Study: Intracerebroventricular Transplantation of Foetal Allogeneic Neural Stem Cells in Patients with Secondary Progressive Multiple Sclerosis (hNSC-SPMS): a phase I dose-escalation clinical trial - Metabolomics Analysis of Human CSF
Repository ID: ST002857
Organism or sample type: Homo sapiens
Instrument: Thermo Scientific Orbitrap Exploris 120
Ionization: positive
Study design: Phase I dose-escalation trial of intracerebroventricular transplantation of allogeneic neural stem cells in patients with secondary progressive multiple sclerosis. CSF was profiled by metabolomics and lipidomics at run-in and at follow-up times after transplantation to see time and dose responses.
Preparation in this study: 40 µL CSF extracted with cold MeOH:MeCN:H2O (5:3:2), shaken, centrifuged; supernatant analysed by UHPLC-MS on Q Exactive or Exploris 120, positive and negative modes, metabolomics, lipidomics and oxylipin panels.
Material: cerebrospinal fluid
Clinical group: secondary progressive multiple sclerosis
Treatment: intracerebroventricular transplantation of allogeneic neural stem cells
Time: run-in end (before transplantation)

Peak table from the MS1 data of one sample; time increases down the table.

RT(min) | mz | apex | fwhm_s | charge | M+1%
2.15 | 215.1642 | 1.5e5 | 1 | - | -
2.15 | 205.0171 | 1.3e5 | 8 | - | -
2.15 | 98.0137 | 6.9e4 | 7 | - | -
2.15 | 400.3379 | 5.5e4 | 3 | - | -
2.15 | 317.1595 | 4.8e4 | 1 | - | -
2.15 | 688.1620 | 3.3e5 | 4 | 1 | 53
2.15 | 263.1617 | 1.8e5 | 3 | - | -
2.15 | 695.1147 | 1.4e5 | 5 | - | -
2.15 | 99.0138 | 1.2e5 | 2 | - | -
2.15 | 407.8475 | 9.5e4 | 4 | - | -
2.15 | 640.2317 | 7.6e4 | 4 | - | -
2.15 | 241.1799 | 7.5e4 | 8 | - | -
2.15 | 804.2650 | 4.7e4 | 2 | - | -
2.16 | 489.0713 | 8.7e5 | 2 | 1 | 32
2.16 | 409.2562 | 6.6e5 | 2 | - | -
2.16 | 350.2302 | 5.2e5 | 2 | 1 | 16
2.16 | 693.1174 | 3.4e5 | 5 | - | -
2.16 | 431.0681 | 2.7e5 | 3 | 1 | 30
2.16 | 925.2711 | 2.3e5 | 3 | - | -
2.16 | 645.1870 | 1.9e5 | 3 | 1 | 48
2.16 | 277.1410 | 1.4e5 | 1 | - | -
2.16 | 181.1223 | 1.3e5 | 1 | - | -
2.16 | 318.2039 | 1.1e5 | 1 | - | -
2.16 | 420.2722 | 9.9e4 | 3 | - | -
2.16 | 393.2977 | 8.3e4 | 3 | - | -
2.16 | 125.0962 | 7.0e4 | 2 | - | -
2.16 | 296.2221 | 5.8e4 | 1 | - | -
2.16 | 423.2355 | 4.5e4 | 1 | - | -
2.16 | 262.1777 | 4.7e5 | 1 | - | -
2.16 | 211.1304 | 4.3e5 | 1 | - | -
2.16 | 929.2258 | 3.5e5 | 6 | 1 | 77
2.16 | 113.0711 | 3.1e5 | 1 | - | -
2.16 | 485.1127 | 2.1e5 | 3 | 1 | 36
2.16 | 308.2196 | 1.4e5 | 1 | - | -
2.16 | 932.2255 | 1.3e5 | 6 | 1 | 49
2.16 | 359.2405 | 8.3e4 | 2 | - | -
2.16 | 563.3768 | 6.4e4 | 1 | - | -
2.16 | 243.1955 | 6.4e4 | 4 | - | -
2.16 | 286.2376 | 6.1e4 | 1 | - | -
2.16 | 354.8947 | 5.5e4 | 2 | - | -
2.16 | 438.2827 | 5.5e4 | 7 | - | -
2.16 | 480.1572 | 5.2e4 | 2 | - | -
2.16 | 240.1958 | 3.2e5 | 1 | - | -
2.16 | 165.1386 | 1.5e5 | 2 | - | -
2.16 | 556.1728 | 5.3e4 | 8 | - | -
2.16 | 174.9533 | 4.6e4 | 1 | - | -
2.17 | 173.1648 | 7.8e5 | 1 | - | -
2.17 | 111.1170 | 6.5e5 | 1 | - | -
2.17 | 311.1854 | 5.4e5 | 1 | - | -
2.17 | 171.1379 | 2.2e5 | 1 | - | -
2.17 | 333.1673 | 2.1e5 | 1 | - | -
2.17 | 694.1177 | 1.8e5 | 5 | - | -
2.17 | 406.3379 | 1.6e5 | 6 | 2 | 51
2.17 | 277.2009 | 1.3e5 | 1 | - | -
2.17 | 294.2275 | 1.0e5 | 1 | - | -
2.17 | 111.5221 | 9.1e4 | 4 | - | -
2.17 | 90.0085 | 8.2e4 | 5 | - | -
2.17 | 359.0285 | 8.0e4 | 2 | - | -
2.17 | 68.9935 | 5.6e4 | 3 | - | -
2.17 | 226.1801 | 4.6e4 | 1 | - | -
2.17 | 154.9902 | 7.7e5 | 8 | - | -
2.17 | 109.0226 | 3.3e5 | 8 | - | -
2.17 | 255.1564 | 1.8e5 | 1 | - | -
2.17 | 407.3461 | 1.8e5 | 3 | - | -
2.17 | 398.3408 | 1.7e5 | 3 | 2 | 53
2.17 | 118.5278 | 1.6e5 | 8 | - | -
2.17 | 397.3326 | 1.4e5 | 3 | - | -
2.17 | 99.0137 | 1.1e5 | 2 | - | -
2.17 | 384.3249 | 9.8e4 | 5 | 2 | 64
2.17 | 393.3302 | 8.8e4 | 4 | - | -
2.17 | 339.2141 | 6.5e4 | 3 | - | -
2.17 | 420.7639 | 5.6e4 | 6 | - | -
2.17 | 433.0646 | 5.0e4 | 2 | - | -
2.17 | 112.5279 | 4.6e4 | 12 | - | -
2.18 | 242.2115 | 7.3e5 | 2 | 1 | 15
2.18 | 264.1934 | 6.4e5 | 2 | - | -
2.18 | 387.1932 | 5.8e5 | 1 | - | -
2.18 | 209.1536 | 4.6e5 | 1 | - | -
2.18 | 110.5219 | 4.6e5 | 8 | - | -
2.18 | 398.2414 | 3.1e5 | 1 | - | -
2.18 | 315.2142 | 1.9e5 | 2 | - | -
2.18 | 275.1618 | 1.6e5 | 1 | - | -
2.18 | 253.1799 | 9.4e4 | 2 | - | -
2.18 | 449.0786 | 8.8e4 | 3 | - | -
2.18 | 484.1159 | 7.6e4 | 2 | - | -
2.18 | 199.1693 | 6.2e4 | 3 | - | -
2.18 | 293.2310 | 5.0e4 | 3 | - | -
2.18 | 691.4014 | 2.0e5 | 1 | - | -
2.18 | 229.0682 | 6.5e4 | 1 | - | -
2.18 | 213.1481 | 6.3e4 | 2 | - | -
2.19 | 276.0955 | 5.4e5 | 1 | 1 | 20
2.19 | 235.1304 | 4.4e5 | 1 | - | -
2.19 | 573.1686 | 2.2e5 | 1 | - | -
2.19 | 446.2537 | 1.7e5 | 1 | - | -
2.19 | 483.2490 | 1.6e5 | 1 | - | -
2.19 | 237.1849 | 1.5e5 | 2 | - | -
2.19 | 409.1838 | 9.2e4 | 1 | - | -
2.19 | 369.2632 | 8.3e4 | 2 | - | -
2.19 | 397.2012 | 8.6e5 | 1 | 1 | 26
2.19 | 356.0689 | 8.1e5 | 1 | 1 | 6
2.19 | 119.0845 | 7.5e5 | 1 | - | -
2.19 | 235.0691 | 7.2e5 | 1 | 2 | 29
2.19 | 295.1177 | 6.7e5 | 1 | 1 | 15
2.19 | 119.0859 | 6.3e5 | 1 | - | -
2.19 | 299.1490 | 5.8e5 | 1 | - | -
2.19 | 357.0669 | 5.8e5 | 1 | 1 | 20
2.19 | 135.0805 | 3.9e5 | 1 | - | -
2.19 | 149.0233 | 3.9e5 | 1 | - | -
2.19 | 867.3720 | 3.8e5 | 1 | 1 | 48
2.19 | 184.1696 | 3.4e5 | 1 | - | -
2.19 | 165.0758 | 3.4e5 | 1 | - | -
2.19 | 408.1180 | 2.5e5 | 1 | - | -
2.19 | 515.1363 | 2.0e5 | 1 | 1 | 31
2.19 | 641.1562 | 1.7e5 | 1 | - | -
2.19 | 151.1118 | 1.6e5 | 2 | - | -
2.19 | 495.1523 | 1.4e5 | 1 | - | -
2.19 | 473.2646 | 1.3e5 | 1 | - | -
2.19 | 764.4355 | 1.0e5 | 1 | - | -
2.19 | 839.4195 | 7.8e4 | 1 | - | -
2.19 | 293.2095 | 7.2e4 | 7 | - | -
2.19 | 777.1319 | 6.4e4 | 1 | - | -
2.19 | 77.9988 | 6.4e4 | 8 | - | -
2.19 | 135.0790 | 5.7e4 | 1 | - | -
2.19 | 554.2729 | 5.3e4 | 1 | - | -
2.19 | 82.0482 | 5.0e4 | 3 | - | -
2.20 | 295.1905 | 6.9e5 | 1 | - | -
2.20 | 249.2061 | 5.0e5 | 1 | - | -
2.20 | 391.0914 | 3.1e5 | 1 | - | -
2.20 | 435.0555 | 2.4e5 | 1 | - | -
2.20 | 223.0966 | 2.2e5 | 1 | - | -
2.20 | 211.1693 | 1.9e5 | 1 | - | -
2.20 | 746.4247 | 1.8e5 | 1 | 1 | 49
2.20 | 243.5220 | 1.7e5 | 1 | - | -
2.20 | 481.0607 | 1.5e5 | 2 | - | -
2.20 | 147.9837 | 1.4e5 | 5 | - | -
2.20 | 445.0108 | 1.2e5 | 1 | - | -
2.20 | 380.2793 | 5.1e4 | 4 | - | -
2.20 | 79.0292 | 5.0e4 | 2 | - | -
2.20 | 155.9935 | 5.0e4 | 5 | - | -
2.20 | 131.9037 | 4.6e4 | 3 | - | -
2.20 | 277.1774 | 4.6e5 | 1 | - | -
2.20 | 310.2377 | 2.5e5 | 3 | 1 | 24
2.20 | 121.9663 | 2.5e5 | 8 | - | -
2.20 | 80.0495 | 2.3e5 | 4 | - | -
2.20 | 255.1955 | 2.3e5 | 1 | - | -
2.20 | 292.2271 | 2.2e5 | 4 | - | -
2.20 | 174.1277 | 1.5e5 | 8 | - | -
2.20 | 402.2618 | 8.8e4 | 2 | - | -
2.20 | 669.1562 | 7.5e4 | 4 | - | -
2.20 | 69.0446 | 7.2e4 | 1 | - | -
2.20 | 169.1223 | 6.4e4 | 5 | - | -
2.20 | 152.9949 | 5.1e4 | 10 | - | -
2.20 | 136.0619 | 4.6e4 | 5 | - | -
2.20 | 924.2705 | 2.7e5 | 4 | - | -
2.20 | 926.2703 | 1.7e5 | 7 | 1 | 66
2.20 | 100.1123 | 7.3e4 | 17 | - | -
2.20 | 313.1985 | 7.2e4 | 1 | - | -
2.20 | 350.3418 | 7.0e4 | 4 | - | -
2.20 | 250.1776 | 6.2e4 | 3 | - | -
2.20 | 333.2037 | 5.8e4 | 9 | - | -
2.21 | 116.0528 | 8.6e5 | 1 | - | -
2.21 | 185.1356 | 6.0e5 | 1 | - | -
2.21 | 171.1379 | 5.7e5 | 1 | - | -
2.21 | 423.1991 | 4.9e5 | 1 | - | -
2.21 | 167.1251 | 4.2e5 | 1 | - | -
2.21 | 216.9227 | 2.7e5 | 14 | - | -
2.21 | 305.2087 | 1.1e5 | 1 | - | -
2.21 | 99.0138 | 8.6e4 | 1 | - | -
2.21 | 153.1274 | 8.2e4 | 1 | - | -
2.21 | 433.2977 | 5.2e4 | 4 | - | -
2.21 | 335.2386 | 4.9e4 | 1 | - | -
2.21 | 80.9479 | 4.9e4 | 3 | - | -
2.21 | 798.1627 | 4.6e4 | 3 | - | -
2.21 | 413.2876 | 5.2e5 | 1 | - | -
2.21 | 311.1828 | 1.7e5 | 1 | - | -
2.21 | 373.2948 | 7.0e4 | 2 | - | -
2.22 | 113.0711 | 8.2e5 | 1 | - | -
2.22 | 83.0605 | 6.7e5 | 1 | - | -
2.22 | 99.0555 | 3.5e5 | 2 | - | -
2.22 | 140.0819 | 3.0e5 | 2 | - | -
2.22 | 128.1184 | 2.5e5 | 2 | - | -
2.22 | 110.0715 | 1.8e5 | 2 | - | -
2.22 | 126.1027 | 1.6e5 | 2 | - | -
2.22 | 704.1934 | 1.4e5 | 4 | 1 | 51
2.22 | 298.3469 | 1.4e5 | 2 | - | -
2.22 | 111.0918 | 1.2e5 | 2 | - | -
2.22 | 336.2509 | 1.2e5 | 3 | - | -
2.22 | 163.0978 | 1.0e5 | 2 | - | -
2.22 | 780.1917 | 9.4e4 | 5 | - | -
2.22 | 122.0714 | 7.4e4 | 2 | - | -
2.22 | 125.0711 | 6.6e4 | 1 | - | -
2.22 | 103.0868 | 4.7e4 | 2 | - | -
2.22 | 188.0921 | 6.7e5 | 1 | - | -
2.22 | 332.2197 | 4.8e5 | 3 | 1 | 19
2.22 | 114.0735 | 4.4e5 | 1 | - | -
2.22 | 929.2259 | 3.1e5 | 5 | 1 | 83
2.22 | 167.0554 | 2.3e5 | 1 | - | -
2.22 | 149.0449 | 1.8e5 | 1 | - | -
2.22 | 201.1849 | 9.5e4 | 2 | - | -
2.22 | 797.1622 | 6.0e4 | 5 | - | -
